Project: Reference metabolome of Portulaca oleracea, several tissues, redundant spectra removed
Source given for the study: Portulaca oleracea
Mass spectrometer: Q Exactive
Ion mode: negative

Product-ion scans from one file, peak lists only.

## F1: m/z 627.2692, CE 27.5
96.9588   10000
541.2684   1530
583.2787   2380
627.2680   890

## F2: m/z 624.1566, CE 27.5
59.0125   480
61.9870   10000
133.0650   1170
138.0312   1490
153.0548   3560
207.0656   710
313.1082   3250
517.1718   890

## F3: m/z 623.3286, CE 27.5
59.0125   4099
71.0125   2111
73.0282   740
85.0281   930
89.0232   700
101.0232   1190
113.0232   1130
375.2750   570
519.3174   10000
520.3228   1290
537.3264   1020

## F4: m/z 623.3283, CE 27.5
59.0125   6992
61.9870   420
71.0126   3511
73.0283   1410
83.0126   650
85.0283   1390
89.0231   1200
101.0231   1801
113.0234   1580
119.0338   580
161.0445   630
219.0660   540
225.1124   670
357.2652   420
375.2719   420
401.1604   660
519.3176   10000
520.3235   1200
537.3279   1840
579.3376   620

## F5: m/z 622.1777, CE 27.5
58.0284   790
70.0283   620
121.0282   640
147.0443   1801
164.0708   4609
206.0816   10000
207.0838   610
371.0988   1840

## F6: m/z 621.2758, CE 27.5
57.0331   430
59.0125   10000
71.0124   4009
72.9918   570
73.0281   840
85.0281   930
87.0074   480
89.0231   3169
101.0230   1680
113.0234   2290
119.0339   880
132.0440   410
161.0232   960
161.0444   450
297.1330   990
323.0765   430
517.2643   4009
535.2756   2539
545.1771   980

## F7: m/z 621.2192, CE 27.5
59.0125   900
137.0234   860
151.0027   1520
166.0263   5732
181.0499   7378
387.1082   1429
402.1322   780
417.1553   10000
418.1585   1310

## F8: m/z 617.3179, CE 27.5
55.0175   140
58.0047   160
59.0125   2410
61.9870   130
71.0125   2939
72.9916   210
73.0282   530
83.0125   180
85.0282   950
87.0074   430
89.0231   1570
95.0127   190
99.0074   200
101.0232   1580
113.0234   1100
119.0337   450
125.0232   160
131.0338   380
161.0445   590
171.1014   320
179.0551   240
209.1176   240
221.0656   450
227.1291   140
275.2021   400
293.2104   550
455.2660   870
617.3172   10000

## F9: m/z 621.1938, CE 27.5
59.0125   2111
71.0126   1281
73.0282   1240
89.0232   480
101.0232   1230
132.0445   3611
134.0601   2490
158.0601   440
176.0346   890
190.0506   670
251.1190   410
279.1138   1830
296.1140   420
323.1050   860
477.1857   420
501.1885   1700
545.1776   10000
546.1810   1541
559.1919   760
577.2036   2350
578.2067   450

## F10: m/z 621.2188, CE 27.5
59.0125   820
137.0234   960
151.0026   2111
166.0262   6021
181.0498   7900
387.1090   1479
402.1318   720
417.1552   10000
418.1589   1340

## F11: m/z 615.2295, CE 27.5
59.0125   2380
61.9870   440
69.0332   480
71.0125   1320
73.0281   1400
83.0126   750
99.0076   850
100.0154   470
101.0233   1200
111.0076   1110
113.0232   470
113.9948   4150
115.0026   1830
128.0101   400
134.0367   590
139.0024   440
156.0054   4709
157.0126   420
161.0444   400
174.0161   10000
175.0223   680
185.0084   700
193.0495   1120
287.1651   480
429.1766   470
511.2193   1350

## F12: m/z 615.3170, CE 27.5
134.0363   5049
137.0235   880
149.0599   1300
178.0264   3140
193.0499   10000
194.0530   490

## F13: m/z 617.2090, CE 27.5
55.0175   640
59.0125   2739
61.9869   2610
69.0332   10000
70.0367   530
71.0125   2030
85.0284   790
89.0232   1670
96.9589   2030
97.0283   2649
99.0076   2460
99.0442   1160
101.0234   1230
113.0232   950
119.0341   610
141.0183   1080
149.0232   520
150.0310   910
165.0548   1020
185.0085   6289
186.0123   890
195.0655   760
203.0192   610
207.1385   760
251.1285   3169
431.1917   7598
432.1960   1160
617.2043   920

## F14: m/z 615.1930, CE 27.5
55.0175   400
59.0125   1000
69.0332   10000
71.0125   740
89.0232   920
97.0283   2070
99.0075   2739
101.0233   510
119.0339   500
141.0182   840
179.0551   490
185.0083   9429
186.0117   420
203.0191   530
205.1227   1040
249.1130   1379
429.1762   3130
615.1899   1010

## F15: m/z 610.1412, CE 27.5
59.0125   860
61.9870   10000
124.0155   2260
139.0391   4971
178.0264   440
193.0499   1689
293.2122   1440
299.0923   4390
311.2221   1250
503.1558   2469
504.1613   440
536.2986   2120

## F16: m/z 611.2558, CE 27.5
59.0125   7358
71.0125   3630
85.0283   920
89.0232   3159
99.0440   2080
101.0232   1851
113.0233   1331
119.0339   1020
179.0553   400
189.1277   540
207.1386   3840
251.1287   8179
252.1324   610
269.1393   590
431.1923   10000
432.1957   1170
449.2024   1170
611.2557   8159

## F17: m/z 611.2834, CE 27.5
59.0123   260
61.9869   270
78.9577   5361
96.9684   790
152.9949   6270
195.1385   1730
223.0005   670
241.0114   2271
277.2172   1580
295.2277   5308
296.2331   410
315.0482   960
611.2836   10000

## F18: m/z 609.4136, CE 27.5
59.0125   420
95.0489   630
121.1013   3000
171.1018   7939
231.2115   460
275.2017   10000
276.2052   790
278.1135   1440
293.2123   9741
294.2158   1070
315.1940   6030
359.1835   1420
609.4128   8599

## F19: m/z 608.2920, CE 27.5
59.0124   440
61.9870   10000
80.9639   490

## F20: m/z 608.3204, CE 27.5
60.9918   1550
78.9578   540
88.9868   10000
89.0231   2939
279.2326   610

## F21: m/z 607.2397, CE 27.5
59.0125   2469
71.0126   1860
73.0282   550
85.0283   900
89.0231   720
101.0232   1400
113.0233   700
149.0234   1250
164.0473   630
176.0104   520
177.1280   490
191.0343   440
401.1816   10000
402.1847   1040
503.3229   1270
607.2405   1860

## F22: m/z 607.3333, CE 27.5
59.0125   6470
71.0125   1970
73.0281   720
83.0124   520
85.0282   1180
101.0232   1090
113.0234   880
201.1489   1000
345.1913   520
503.3227   10000
504.3253   1490
521.3336   2209

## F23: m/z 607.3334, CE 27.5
59.0125   8462
71.0126   2991
73.0281   980
83.0127   490
85.0282   1930
89.0232   1160
95.0126   450
101.0232   1810
113.0233   2070
119.0339   410
161.0442   650
401.1819   960
503.3224   10000
504.3256   1510
521.3325   2140
563.3433   660

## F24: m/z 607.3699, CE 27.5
59.0125   10000
61.9870   730
71.0126   1980
85.0282   950
89.0230   620
96.9588   530
101.0234   960
113.0233   1100
151.0388   510
487.3278   2800
503.3204   1689
505.3381   1090
521.3306   550
607.3634   660

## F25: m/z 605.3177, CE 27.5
59.0125   10000
71.0125   3569
73.0282   890
83.0125   520
85.0282   1630
89.0232   1440
95.0126   410
101.0232   2010
113.0233   2190
137.0961   730
145.0609   500
161.0446   650
301.0354   500
483.2963   510
501.3065   6440
502.3063   1060
519.3165   2120

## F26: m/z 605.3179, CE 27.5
59.0125   10000
69.0333   940
71.0125   3101
73.0282   840
85.0281   1500
87.0075   460
89.0232   940
95.0128   500
101.0231   1350
113.0232   1550
128.0348   480
161.0448   660
185.0082   730
501.3068   5190
502.3080   1170
519.3167   2150

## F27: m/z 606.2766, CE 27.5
61.9870   10000

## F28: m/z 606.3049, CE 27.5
60.9918   1429
78.9578   1830
88.9868   10000
89.0231   2791
96.9683   460
277.2173   490
346.0555   1030
409.2959   930

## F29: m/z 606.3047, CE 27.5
60.9917   1600
88.9867   10000
89.0231   1560

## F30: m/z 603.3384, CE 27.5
59.0125   10000

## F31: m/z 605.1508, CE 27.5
55.0174   480
59.0124   540
69.0332   10000
69.8808   520
69.8850   920
70.0367   420
71.0125   530
72.9915   460
85.0280   680
96.9587   500
97.0282   2240
99.0074   2159
113.0229   400
141.0181   920
145.0282   660
160.0155   450
161.0231   710
175.0388   670
185.0084   7090
193.0492   410
194.0448   650
195.0661   450
358.1298   420

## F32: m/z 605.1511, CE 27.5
69.0332   10000
97.0283   2090
99.0076   2450
141.0182   750
185.0083   7158

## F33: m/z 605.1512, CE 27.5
69.0332   10000
97.0283   1949
99.0076   2571
141.0182   710
185.0083   6040

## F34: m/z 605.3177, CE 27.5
59.0125   10000
61.9870   4460
71.0127   1260
78.9576   740
85.0286   800
89.0232   580
96.9588   1090
101.0231   1180
103.8852   480
121.8839   480
128.0344   760
196.8610   600
253.0927   2390
291.1959   5781
301.9200   500
309.2066   7412
537.3806   560
561.3270   1470

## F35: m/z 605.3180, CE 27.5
59.0125   10000
71.0125   2690
73.0281   550
85.0283   1570
89.0231   1090
95.0127   420
96.9588   950
101.0231   1390
113.0232   1541
119.0339   470
148.0517   710
161.0443   530
163.0760   800
241.0015   700
501.3068   5581
502.3118   1150
519.3184   1949

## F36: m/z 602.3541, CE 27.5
57.0331   400
58.0046   400
59.0125   10000
61.9869   670
69.9900   1100
71.0125   4170
72.9919   450
85.0282   1050
89.0232   4131
96.9587   440
101.0231   2610
113.0231   1350
115.0753   420
119.0340   1830
165.1277   1650
169.1229   1340
171.1015   420
179.0556   500
183.1380   1610
224.1654   920
226.1808   900
227.1283   1070
263.2014   510
270.1705   610
324.2184   600
422.2909   8511
423.2952   1070
602.3605   1810

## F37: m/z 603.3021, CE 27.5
59.0125   10000
61.9870   550
71.0125   1420
75.0074   1170
78.9575   460
85.0282   450
89.0230   1060
96.9591   400
97.0647   640
101.0230   1170
113.0235   750
125.0959   580
137.0956   470
161.0444   650
163.1119   660
181.1234   500
185.1174   670
191.1437   420
207.1020   420
209.1176   2539
245.1902   1400
253.0927   3811
263.2010   600
289.1808   9878
290.1836   920
307.1913   9219
308.1940   820

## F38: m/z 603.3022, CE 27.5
60.9917   830
78.9578   900
87.0075   720
88.0027   1190
88.9868   5669
89.0231   10000
152.9951   660
171.1015   850

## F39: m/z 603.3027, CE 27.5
87.0073   490
88.0028   640
88.9868   1810
89.0231   10000

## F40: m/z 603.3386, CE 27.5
59.0125   10000

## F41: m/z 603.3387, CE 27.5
59.0125   10000

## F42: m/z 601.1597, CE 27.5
79.9560   3411
95.9510   1070
96.9588   10000
110.9747   400
439.1066   800
601.1594   8252

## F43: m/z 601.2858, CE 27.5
55.0176   170
57.0332   590
59.0125   4180
71.0125   2949
72.9918   630
73.0282   520
75.0074   3650
83.0126   300
85.0282   4099
87.0075   930
89.0232   290
95.0128   470
99.0076   1320
101.0231   570
111.0078   180
113.0233   4041
115.0027   320
117.0184   180
129.0183   190
157.0132   200
161.0445   290
175.0239   730
377.0720   390
497.2761   260
601.2861   10000

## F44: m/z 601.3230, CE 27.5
87.0075   10000
88.0027   1210
277.2172   430

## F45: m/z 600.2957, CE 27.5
58.0284   1270
59.0125   1720
61.9870   680
71.0125   460
74.0234   2271
86.0234   1170
87.0551   410
96.9588   900
99.0550   2070
102.0547   400
109.0396   570
127.0504   400
128.0343   6802
135.0553   680
143.0453   8838
146.0450   790
153.0662   570
167.0453   470
179.0452   2190
210.0879   1810
211.1331   420
254.0779   5190
272.0887   10000
273.0919   590
327.1990   850
515.2533   550
582.2853   460
600.2960   4089

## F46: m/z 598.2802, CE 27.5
58.0285   1500
74.0234   2839
86.0235   1360
87.0551   580
99.0552   2450
102.0549   540
109.0395   490
127.0503   440
128.0343   7622
135.0555   780
143.0452   10000
146.0450   1000
153.0660   550
166.0975   420
167.0452   400
167.0817   640
179.0454   2390
210.0878   2100
254.0780   5151
272.0887   9902
273.0916   630
325.1844   500
469.2378   410
580.2706   400
598.2801   3030

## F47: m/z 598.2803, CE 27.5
58.0285   790
74.0235   1860
86.0235   740
99.0551   1660
128.0343   4209
135.0554   580
143.0453   6348
146.0450   560
153.0661   400
160.0065   1600
167.0455   410
177.0332   650
179.0455   1390
210.0877   1220
254.0780   1710
272.0887   3401
288.0656   900
306.0764   10000
307.0789   630
598.2813   780

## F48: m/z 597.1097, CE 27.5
59.0124   1080
65.0020   650
71.0126   430
83.0129   530
89.0231   630
107.0127   1450
121.0290   430
136.0153   450
147.0078   580
151.0029   5391
166.0259   520
175.0022   450
178.9980   1670
199.0390   490
227.0348   600
243.0296   500
255.0296   420
271.0248   7432
272.0302   1010
273.0401   490
299.0191   3740
300.0274   3870
301.0331   1030
331.0458   10000
332.0500   880
349.0567   1560
399.1450   530
503.0813   400

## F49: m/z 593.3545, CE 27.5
59.0125   10000
61.9869   900
71.0126   1899
73.0281   640
85.0281   1220
101.0235   1000
113.0232   1160
299.2590   400
345.3004   550
489.3430   5088
490.3464   680
507.3538   3250
508.3560   480

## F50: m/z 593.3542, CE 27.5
59.0125   10000
71.0125   1560
73.0281   520
74.0236   690
85.0284   920
101.0234   650
113.0231   790
116.0340   560
489.3432   4700
490.3463   800
507.3531   2050

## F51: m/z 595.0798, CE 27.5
79.9561   2380
95.9510   900
96.9589   10000
110.9745   530
500.0970   450
515.1229   9702
516.1262   1410
